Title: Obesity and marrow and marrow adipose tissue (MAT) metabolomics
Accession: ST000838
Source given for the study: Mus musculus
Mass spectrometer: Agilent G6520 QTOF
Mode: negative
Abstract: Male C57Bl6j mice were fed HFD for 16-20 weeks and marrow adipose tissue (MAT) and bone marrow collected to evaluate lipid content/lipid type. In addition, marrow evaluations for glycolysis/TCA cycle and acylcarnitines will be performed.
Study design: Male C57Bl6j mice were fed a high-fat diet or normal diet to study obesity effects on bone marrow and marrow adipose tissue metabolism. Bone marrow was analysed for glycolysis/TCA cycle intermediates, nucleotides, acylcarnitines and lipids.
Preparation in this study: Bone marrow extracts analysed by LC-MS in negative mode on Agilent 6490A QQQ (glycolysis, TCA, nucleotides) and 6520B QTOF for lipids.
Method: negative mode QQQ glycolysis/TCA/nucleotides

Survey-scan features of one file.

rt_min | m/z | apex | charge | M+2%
27.14 | 663.345 | 1.9e3 | - | -
27.14 | 502.267 | 1.5e3 | - | -
27.14 | 480.973 | 1.3e3 | - | -
27.14 | 699.355 | 1.2e3 | - | -
27.14 | 485.269 | 1.2e3 | - | -
27.14 | 581.363 | 1.0e3 | - | -
27.14 | 636.359 | 9.5e2 | - | -
27.14 | 675.349 | 7.8e2 | - | -
27.15 | 505.281 | 2.0e3 | - | -
27.15 | 408.284 | 1.4e3 | - | -
27.15 | 194.908 | 1.0e3 | - | -
27.15 | 291.100 | 7.8e2 | - | -
27.15 | 519.275 | 7.7e2 | - | -
27.17 | 494.970 | 1.9e3 | - | -
27.17 | 235.925 | 1.0e3 | - | -
27.17 | 500.271 | 9.7e2 | - | -
27.17 | 317.093 | 8.8e2 | - | -
27.17 | 199.172 | 8.3e2 | - | -
27.19 | 390.255 | 1.8e3 | - | -
27.19 | 346.879 | 1.7e3 | - | -
27.19 | 446.243 | 1.6e3 | - | -
27.19 | 532.314 | 1.2e3 | - | -
27.19 | 518.287 | 7.9e2 | - | -
27.20 | 249.976 | 2.2e3 | - | -
27.20 | 635.359 | 2.1e3 | - | -
27.20 | 591.334 | 1.1e3 | - | -
27.20 | 281.249 | 9.4e2 | - | -
27.20 | 304.064 | 9.1e2 | - | -
27.20 | 348.879 | 8.7e2 | - | -
27.22 | 227.203 | 2.3e3 | - | -
27.22 | 499.282 | 1.4e3 | - | -
27.22 | 476.309 | 9.1e2 | - | -
27.22 | 276.052 | 9.0e2 | - | -
27.22 | 638.333 | 8.7e2 | - | -
27.22 | 275.104 | 8.1e2 | - | -
27.24 | 504.293 | 2.1e3 | - | -
27.24 | 531.303 | 1.5e3 | - | -
27.24 | 275.221 | 1.1e3 | - | -
27.24 | 460.237 | 1.1e3 | - | -
27.24 | 209.065 | 8.5e2 | - | -
27.25 | 515.286 | 2.5e3 | - | -
27.25 | 637.342 | 1.6e3 | - | -
27.25 | 341.035 | 9.9e2 | - | -
27.25 | 506.298 | 9.8e2 | - | -
27.27 | 470.258 | 2.5e3 | - | -
27.27 | 517.283 | 1.8e3 | - | -
27.27 | 486.257 | 1.4e3 | - | -
27.27 | 544.307 | 1.2e3 | - | -
27.27 | 248.045 | 1.2e3 | - | -
27.27 | 643.360 | 9.2e2 | - | -
27.27 | 397.867 | 8.8e2 | - | -
27.27 | 404.995 | 8.1e2 | - | -
27.27 | 285.101 | 8.0e2 | - | -
27.29 | 447.275 | 1.7e3 | - | -
27.29 | 671.337 | 1.6e3 | 1 | -
27.29 | 253.220 | 1.6e3 | - | -
27.29 | 192.070 | 8.5e2 | - | -
27.30 | 253.217 | 1.3e3 | - | -
27.32 | 198.956 | 1.7e3 | - | -
27.32 | 471.261 | 1.0e3 | - | -
27.32 | 639.318 | 9.1e2 | - | -
27.32 | 765.345 | 8.3e2 | - | -
27.34 | 516.286 | 1.2e3 | - | -
27.34 | 527.281 | 1.1e3 | - | -
27.34 | 270.900 | 1.0e3 | - | -
27.34 | 683.342 | 9.0e2 | - | -
27.34 | 313.171 | 8.6e2 | - | -
27.34 | 638.323 | 8.0e2 | - | -
27.35 | 119.019 | 1.5e3 | - | -
27.35 | 475.283 | 9.8e2 | - | -
27.35 | 221.844 | 8.3e2 | - | -
27.37 | 309.103 | 1.0e3 | - | -
27.38 | 255.824 | 1.9e3 | - | -
27.38 | 543.298 | 9.5e2 | - | -
27.40 | 388.135 | 1.6e3 | - | -
27.40 | 664.341 | 1.2e3 | - | -
27.40 | 269.251 | 1.1e3 | - | -
27.40 | 419.014 | 8.8e2 | - | -
27.42 | 281.250 | 1.6e3 | - | -
27.42 | 729.362 | 1.1e3 | - | -
27.42 | 321.208 | 9.2e2 | - | -
27.42 | 415.179 | 9.0e2 | - | -
27.43 | 253.018 | 1.3e3 | - | -
27.43 | 681.360 | 8.3e2 | - | -
27.43 | 423.098 | 8.0e2 | - | -
27.45 | 339.202 | 1.8e3 | - | -
27.45 | 500.269 | 8.4e2 | - | -
27.45 | 390.128 | 7.8e2 | - | -
27.47 | 284.268 | 2.0e3 | - | -
27.47 | 250.980 | 1.2e3 | - | -
27.47 | 491.268 | 1.2e3 | - | -
27.47 | 477.278 | 1.1e3 | - | -
27.47 | 459.309 | 1.1e3 | - | -
27.47 | 331.099 | 9.2e2 | - | -
27.47 | 289.095 | 7.9e2 | - | -
27.48 | 372.137 | 8.0e2 | - | -
27.50 | 464.275 | 1.1e3 | - | -
27.50 | 491.277 | 1.1e3 | - | -
27.50 | 269.248 | 1.1e3 | - | -
27.50 | 753.380 | 1.0e3 | - | -
